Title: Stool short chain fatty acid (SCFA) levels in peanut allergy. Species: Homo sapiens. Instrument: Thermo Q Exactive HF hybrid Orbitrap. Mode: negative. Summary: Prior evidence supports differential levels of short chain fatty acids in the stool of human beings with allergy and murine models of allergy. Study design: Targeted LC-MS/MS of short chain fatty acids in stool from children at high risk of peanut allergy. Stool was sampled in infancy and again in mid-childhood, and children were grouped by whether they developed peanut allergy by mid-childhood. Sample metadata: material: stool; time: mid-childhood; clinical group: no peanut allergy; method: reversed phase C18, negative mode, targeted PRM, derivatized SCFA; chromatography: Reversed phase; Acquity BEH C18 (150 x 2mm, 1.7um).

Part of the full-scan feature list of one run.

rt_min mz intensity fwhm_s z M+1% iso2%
5.89 288.972 2.5e4 8 - - -
5.89 338.980 2.2e4 7 - - -
5.89 406.967 2.0e4 5 - - -
5.89 343.906 1.3e4 2 - - -
5.89 308.038 1.2e4 2 - - -
5.89 235.990 1.2e4 7 - - -
5.89 182.921 5.1e4 7 - - -
5.89 156.894 1.6e4 39 - - -
5.89 257.919 1.6e4 14 - - -
5.89 218.934 1.3e4 69 - - -
5.89 174.996 1.2e4 11 - - -
5.89 297.962 1.1e4 3 - - -
5.89 193.815 1.0e4 4 - - -
5.90 266.067 2.2e4 8 - - -
5.90 316.875 1.6e4 17 - - -
5.90 188.887 1.5e4 7 - - -
5.90 252.916 1.3e4 2 - - -
5.90 153.052 4.3e4 2 - - -
5.90 322.063 2.7e4 3 - - -
5.90 318.922 2.0e4 5 - - -
5.90 290.948 1.9e4 6 - - -
5.90 328.904 1.8e4 101 - - -
5.90 240.929 1.5e4 90 - - -
5.91 210.051 1.5e4 7 - - -
5.91 382.056 1.5e4 4 - - -
5.91 207.060 1.4e4 5 - - -
5.91 252.074 1.2e4 6 - - -
5.91 238.094 1.1e4 7 - - -
5.91 230.068 2.9e4 2 - - -
5.91 271.095 2.8e4 7 - - -
5.91 161.011 2.6e4 2 - - -
5.91 305.064 2.5e4 6 - - -
5.91 197.108 2.1e4 3 - - -
5.91 217.084 2.0e4 4 - - -
5.91 213.078 1.8e4 4 - - -
5.91 247.095 1.7e4 3 - - -
5.91 282.111 1.6e4 3 - - -
5.91 165.049 1.5e4 3 - - -
5.91 203.868 1.4e4 6 - - -
5.91 225.099 1.4e4 3 - - -
5.91 247.084 1.3e4 8 - - -
5.91 257.079 1.3e4 35 - - -
5.91 192.052 1.3e4 3 - - -
5.91 253.084 1.3e4 2 - - -
5.91 186.043 1.2e4 11 - - -
5.91 159.040 1.2e4 4 - - -
5.91 264.074 1.0e4 2 - - -
5.91 161.035 1.0e4 2 - - -
5.92 194.008 4.2e4 4 - - -
5.92 227.967 2.1e4 132 - - -
5.92 190.888 1.8e4 18 - - -
5.92 361.873 1.1e4 4 - - -
5.92 290.090 1.0e4 3 - - -
5.92 454.258 2.1e4 5 - - -
5.92 251.079 1.7e4 7 - - -
5.92 229.050 1.7e4 3 - - -
5.92 222.063 1.4e4 7 - - -
5.92 205.867 1.4e4 7 - - -
5.92 152.082 1.3e4 3 - - -
5.92 174.025 1.2e4 9 - - -
5.92 186.067 1.2e4 4 - - -
5.92 153.041 1.2e4 11 - - -
5.92 195.977 1.1e4 3 - - -
5.92 314.101 1.1e4 3 - - -
5.92 312.122 1.1e4 2 - - -
5.92 211.039 1.1e4 2 - - -
5.92 243.947 1.8e4 9 - - -
5.92 234.761 1.5e4 69 - - -
5.92 447.177 1.4e4 3 - - -
5.92 256.038 1.3e4 4 - - -
5.92 277.105 1.2e4 8 - - -
5.92 372.902 1.1e4 24 - - -
5.92 208.960 1.0e4 64 - - -
5.92 246.942 1.0e4 27 - - -
5.93 167.045 2.1e4 8 - - -
5.93 211.083 2.1e4 9 - - -
5.93 225.063 2.0e4 3 - - -
5.93 209.935 1.7e4 38 - - -
5.93 180.957 1.3e4 13 - - -
5.93 277.094 1.2e4 6 - - -
5.93 256.084 1.2e4 3 - - -
5.93 165.030 1.2e4 2 - - -
5.93 216.830 1.1e4 29 - - -
5.93 264.110 1.1e4 9 - - -
5.93 188.912 1.1e4 25 - - -
5.93 206.932 1.1e4 3 - - -
5.93 186.052 1.1e4 3 - - -
5.93 249.099 1.1e4 2 - - -
5.93 197.126 5.4e4 2 - - -
5.93 401.171 3.7e4 5 - - -
5.93 224.079 1.3e4 6 - - -
5.93 257.116 1.2e4 6 - - -
5.93 187.928 1.2e4 16 - - -
5.93 216.052 1.1e4 3 - - -
5.93 292.872 1.0e4 3 - - -
5.95 156.894 1.9e4 125 - - -
5.95 232.922 1.0e4 5 - - -
5.95 160.892 1.5e4 39 - - -
5.95 171.831 1.2e4 2 - - -
5.95 291.865 1.0e4 38 - - -
5.96 216.919 1.1e4 25 - - -
5.96 170.943 3.6e4 24 - - -
5.97 258.100 1.6e4 14 - - -
5.97 227.068 1.3e4 14 - - -
5.97 201.089 1.1e4 9 - - -
5.97 186.051 1.0e4 4 - - -
5.97 176.065 1.1e4 27 - - -
5.98 189.041 2.1e4 14 - - -
5.98 229.073 1.1e4 5 - - -
5.98 198.051 1.1e4 6 - - -
5.98 227.105 1.1e4 44 - - -
5.98 204.052 1.0e4 4 - - -
5.98 298.106 9.9e3 3 - - -
5.99 171.831 1.4e4 3 - - -
6.00 196.072 3.3e4 11 - - -
6.00 237.099 1.5e4 8 - - -
6.00 153.066 1.4e4 31 - - -
6.00 266.090 1.3e4 4 - - -
6.00 212.057 1.2e4 8 - - -
6.00 233.079 1.1e4 4 - - -
6.00 286.106 1.1e4 16 - - -
6.00 263.090 1.1e4 16 - - -
6.00 162.041 1.1e4 2 - - -
6.00 213.887 1.0e4 58 - - -
6.00 289.890 1.0e4 11 - - -
6.00 237.063 1.3e4 23 - - -
6.00 394.891 1.2e4 64 - - -
6.00 217.962 1.1e4 23 - - -
6.00 261.111 1.1e4 5 - - -
6.00 292.105 1.0e4 2 - - -
6.00 163.050 1.2e4 25 - - -
6.02 349.938 1.6e4 122 - - -
6.03 171.831 1.9e4 12 - - -
6.03 182.921 2.6e4 13 - - -
6.05 188.046 1.1e4 8 - - -
6.06 290.854 1.0e4 4 - - -
6.08 341.089 3.4e4 5 - - -
6.08 215.057 1.5e4 21 - - -
6.08 185.056 1.1e4 24 - - -
6.08 229.073 1.1e4 3 - - -
6.08 210.052 1.1e4 3 - - -
6.08 227.079 9.9e3 12 - - -
6.12 200.997 1.2e4 3 - - -
6.12 174.996 1.1e4 9 - - -
6.12 188.023 1.2e4 5 - - -
6.12 224.079 1.2e4 11 - - -
6.12 249.099 1.1e4 10 - - -
6.12 205.867 1.0e4 29 - - -
6.12 210.052 1.0e4 6 - - -
6.13 198.936 4.0e4 118 - - -
6.13 222.099 1.1e4 39 - - -
6.13 174.041 1.1e4 27 - - -
6.13 216.052 1.1e4 6 - - -
6.14 219.052 1.1e4 15 - - -
6.14 320.066 1.3e4 6 - - -
6.14 284.089 6.0e4 6 - - -
6.14 357.084 1.3e4 4 - - -
6.15 197.068 2.1e4 20 - - -
6.15 231.089 1.6e4 16 - - -
6.15 267.100 1.4e4 19 - - -
6.15 276.110 1.2e4 4 - - -
6.15 188.046 1.2e4 7 - - -
6.15 233.079 1.2e4 4 - - -
6.15 229.050 1.1e4 7 - - -
6.15 268.095 1.1e4 14 - - -
6.15 204.077 1.1e4 3 - - -
6.15 238.094 1.1e4 9 - - -
6.15 171.957 1.0e4 13 - - -
6.15 260.115 1.0e4 6 - - -
6.15 204.052 1.2e4 8 - - -
6.15 301.106 1.1e4 10 - - -
6.16 256.095 1.0e4 5 - - -
6.17 173.083 2.1e4 9 - - -
6.18 205.937 3.3e4 6 - - -
6.20 173.083 2.0e4 2 - - -
6.21 174.996 1.2e4 8 - - -
6.21 171.831 1.8e4 3 - - -
6.22 266.883 1.1e4 7 - - -
6.22 266.078 5.5e4 5 - - -
6.23 173.083 2.2e4 2 - - -
6.23 312.122 1.1e4 4 - - -
6.24 205.937 2.8e4 3 - - -
6.25 353.147 3.6e4 5 - - -
6.25 194.045 1.5e4 42 - - -
6.27 173.083 1.7e4 2 - - -
6.27 154.014 1.6e4 5 - - -
6.27 253.084 1.2e4 18 - - -
6.27 301.918 9.9e3 55 - - -
6.28 361.872 1.3e4 66 - - -
6.28 261.134 1.2e4 26 - - -
6.30 321.114 2.1e4 5 - - -
6.32 173.083 1.8e4 3 - - -
6.32 205.937 2.7e4 3 - - -
6.34 174.996 1.2e4 5 - - -
6.34 209.926 1.5e4 68 - - -
6.35 173.083 1.8e4 2 - - -
6.37 171.831 1.9e4 11 - - -
6.39 182.921 2.7e4 34 - - -
6.39 230.766 1.9e4 68 - - -
6.39 205.937 2.9e4 4 - - -
